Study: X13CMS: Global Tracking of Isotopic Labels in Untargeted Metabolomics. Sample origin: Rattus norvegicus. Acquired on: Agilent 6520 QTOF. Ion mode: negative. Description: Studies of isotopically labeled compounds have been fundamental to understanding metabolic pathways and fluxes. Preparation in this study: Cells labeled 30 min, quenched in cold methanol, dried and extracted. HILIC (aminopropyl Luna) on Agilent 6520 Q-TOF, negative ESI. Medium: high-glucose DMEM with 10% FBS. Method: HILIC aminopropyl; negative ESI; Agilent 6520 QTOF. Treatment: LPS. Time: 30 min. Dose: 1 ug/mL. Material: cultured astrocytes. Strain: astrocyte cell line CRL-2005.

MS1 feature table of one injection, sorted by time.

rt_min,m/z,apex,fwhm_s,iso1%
17.22,1392.930,2.2e3,12,-
17.22,1296.949,2.2e3,7,-
17.24,125.010,3.8e3,58,-
17.24,617.023,2.7e3,42,-
17.24,1044.969,2.6e3,32,-
17.24,1341.927,2.3e3,14,-
17.25,833.990,3.2e3,5,-
17.25,888.930,3.1e3,11,-
17.25,1254.946,2.8e3,33,-
17.25,1311.950,2.7e3,33,-
17.25,1172.473,2.7e3,18,-
17.25,1363.934,2.6e3,27,-
17.25,1298.926,2.5e3,38,-
17.27,813.985,7.1e3,172,-
17.27,1213.474,2.6e3,24,-
17.27,1366.953,2.5e3,11,-
17.27,1225.966,2.4e3,9,-
17.27,863.008,2.3e3,11,-
17.28,1007.971,5.1e3,181,-
17.28,1161.966,2.4e3,9,-
17.30,1295.946,2.7e3,20,-
17.30,587.999,2.7e3,8,-
17.30,1393.941,2.6e3,28,-
17.30,942.941,2.5e3,10,-
17.30,1143.963,2.4e3,11,-
17.30,997.458,2.3e3,6,-
17.30,1329.952,2.3e3,10,-
17.31,844.964,3.5e3,32,-
17.31,803.974,3.4e3,22,-
17.31,1283.958,3.1e3,72,-
17.31,873.948,2.8e3,12,-
17.31,1106.942,2.6e3,22,-
17.31,345.970,2.4e3,14,-
17.33,288.012,8.1e3,69,-
17.33,1159.954,4.3e3,123,-
17.33,744.003,3.6e3,34,-
17.33,756.988,2.6e3,21,-
17.33,1257.932,2.5e3,21,-
17.33,1463.914,2.4e3,13,104
17.34,1090.958,3.6e3,37,-
17.34,732.974,3.4e3,66,-
17.34,1229.929,3.2e3,71,-
17.34,774.487,3.0e3,16,-
17.34,702.982,2.5e3,16,-
17.36,966.970,5.5e3,181,-
17.36,427.978,3.6e3,30,-
17.36,1230.949,3.3e3,14,-
17.36,1283.462,2.9e3,35,-
17.36,1370.941,2.5e3,14,-
17.36,1365.925,2.5e3,17,-
17.36,1304.946,2.3e3,11,-
17.38,181.965,5.6e3,71,-
17.38,673.981,5.2e3,85,-
17.38,1006.973,4.6e3,169,-
17.38,1118.949,3.9e3,102,-
17.38,1199.953,3.2e3,80,118
17.38,1312.936,3.1e3,13,-
17.38,1189.945,2.9e3,55,-
17.38,1194.959,2.8e3,9,-
17.38,1048.473,2.7e3,96,-
17.38,1446.926,2.5e3,30,-
17.38,585.949,2.5e3,10,-
17.38,1301.935,2.5e3,18,-
17.38,1428.945,2.4e3,10,-
17.38,1254.478,2.3e3,8,-
17.39,965.978,4.9e3,177,-
17.39,1148.960,3.5e3,28,-
17.39,1206.978,3.2e3,8,-
17.39,1271.930,3.1e3,37,-
17.39,1201.934,2.9e3,37,-
17.39,1336.940,2.5e3,12,-
17.39,1187.939,2.5e3,16,-
17.39,1351.941,2.4e3,36,113
17.39,183.962,2.4e3,10,-
17.41,890.923,4.1e3,8,-
17.41,885.981,3.9e3,130,-
17.41,1117.941,3.3e3,38,-
17.41,996.457,3.1e3,68,-
17.41,1281.951,3.0e3,50,-
17.41,562.910,2.5e3,6,-
17.41,587.986,2.3e3,9,-
17.42,883.976,5.5e3,149,-
17.42,1269.926,2.8e3,24,122
17.42,1228.942,2.7e3,26,-
17.42,1165.961,2.6e3,8,-
17.44,591.980,3.8e3,66,-
17.44,1288.947,3.1e3,12,-
17.44,1405.946,3.1e3,64,-
17.44,1188.928,2.9e3,65,-
17.44,1007.472,2.9e3,97,-
17.44,897.967,2.8e3,19,-
17.44,966.470,2.8e3,85,-
17.44,1335.938,2.8e3,22,-
17.44,838.987,2.7e3,15,-
17.44,1184.963,2.6e3,26,-
17.44,920.983,2.5e3,10,-
17.44,941.948,2.5e3,6,-
17.44,1025.441,2.3e3,8,-
17.44,1271.437,2.3e3,4,-
17.45,925.969,5.6e3,164,-
17.45,924.971,5.1e3,172,-
17.45,776.027,4.3e3,11,-
17.45,916.948,2.7e3,53,-
17.45,1394.922,2.7e3,17,-
17.45,939.991,2.7e3,25,-
17.45,752.956,2.5e3,8,-
17.45,1061.483,2.4e3,10,-
17.45,1422.906,2.3e3,37,-
17.45,1354.936,2.2e3,11,-
17.47,884.968,5.7e3,125,-
17.47,1158.962,4.9e3,179,-
17.47,943.978,3.3e3,9,-
17.47,979.974,3.0e3,33,-
17.47,1216.927,2.7e3,21,-
17.47,1289.933,2.6e3,16,-
17.47,1434.932,2.5e3,35,-
17.47,1476.918,2.4e3,7,-
17.47,1064.943,2.2e3,11,-
17.49,1142.963,2.6e3,15,-
17.49,745.002,2.5e3,10,-
17.50,1036.949,4.5e3,103,77
17.50,1035.945,3.6e3,48,-
17.50,1353.937,3.0e3,38,-
17.50,941.940,2.7e3,10,-
17.50,1411.917,2.5e3,17,-
17.50,721.974,2.2e3,10,-
17.52,994.950,8.5e3,109,69
17.52,694.029,5.5e3,8,-
17.52,612.027,4.7e3,4,-
17.52,948.984,4.3e3,9,-
17.52,1299.910,3.3e3,53,-
17.52,1242.446,2.5e3,16,-
17.52,985.976,2.5e3,21,-
17.52,1023.944,2.5e3,18,-
17.52,762.466,2.4e3,22,-
17.52,1105.933,2.4e3,22,-
17.52,1235.954,2.4e3,10,-
17.52,1260.917,2.4e3,28,-
17.52,1339.925,2.4e3,11,-
17.52,836.049,2.4e3,8,-
17.53,842.966,5.3e3,118,-
17.53,1241.957,4.1e3,180,-
17.53,1102.970,3.7e3,25,-
17.53,884.470,3.0e3,81,-
17.53,1078.460,2.8e3,75,-
17.53,1347.936,2.2e3,8,-
17.55,802.964,5.7e3,100,50
17.55,801.966,5.0e3,76,-
17.55,1311.922,3.0e3,35,91
17.55,427.983,2.7e3,11,-
17.55,1340.908,2.7e3,44,98
17.55,826.494,2.6e3,8,-
17.55,1310.931,2.3e3,20,-
17.55,1475.911,2.3e3,29,-
17.55,872.451,2.2e3,7,-
17.55,1330.917,2.2e3,11,-
17.56,1076.954,6.7e3,129,-
17.56,1160.951,4.1e3,87,-
17.56,669.986,3.2e3,13,-
17.56,867.979,3.1e3,14,-
17.56,925.471,3.0e3,64,-
17.56,281.246,2.8e3,76,-
17.56,1464.906,2.6e3,17,-
17.56,505.993,2.4e3,8,-
17.56,1424.910,2.2e3,12,-
17.58,954.945,5.0e3,80,-
17.58,1106.926,3.6e3,53,84
17.58,509.986,2.6e3,9,-
17.58,1293.929,2.3e3,8,-
17.59,843.965,5.8e3,114,-
17.59,953.945,3.7e3,70,-
17.59,1083.971,2.9e3,8,-
17.59,1212.946,2.7e3,19,-
17.59,1381.910,2.7e3,38,-
17.59,1272.927,2.4e3,10,-
17.59,1257.915,2.4e3,12,-
17.59,1434.900,2.3e3,17,-
17.59,848.910,2.3e3,4,-
17.61,1300.921,3.4e3,45,-
17.61,1088.954,3.1e3,12,-
17.61,1258.917,3.0e3,52,-
17.61,1265.953,3.0e3,7,-
17.61,1288.926,2.9e3,11,-
17.61,1353.912,2.6e3,14,-
17.61,1064.927,2.5e3,18,-
17.61,1328.905,2.3e3,18,-
17.61,1248.916,2.3e3,9,-
17.63,866.987,4.4e3,6,-
17.63,760.962,4.3e3,96,55
17.63,789.945,3.8e3,79,-
17.63,1065.927,3.7e3,58,-
17.63,1124.983,3.6e3,12,-
17.63,1008.465,3.0e3,30,-
17.63,1216.905,2.8e3,26,112
17.63,785.981,2.8e3,17,-
17.63,943.434,2.6e3,37,-
17.64,913.953,7.0e3,81,-
17.64,1077.954,5.1e3,117,104
17.64,761.962,4.8e3,72,-
17.64,1230.930,3.3e3,17,-
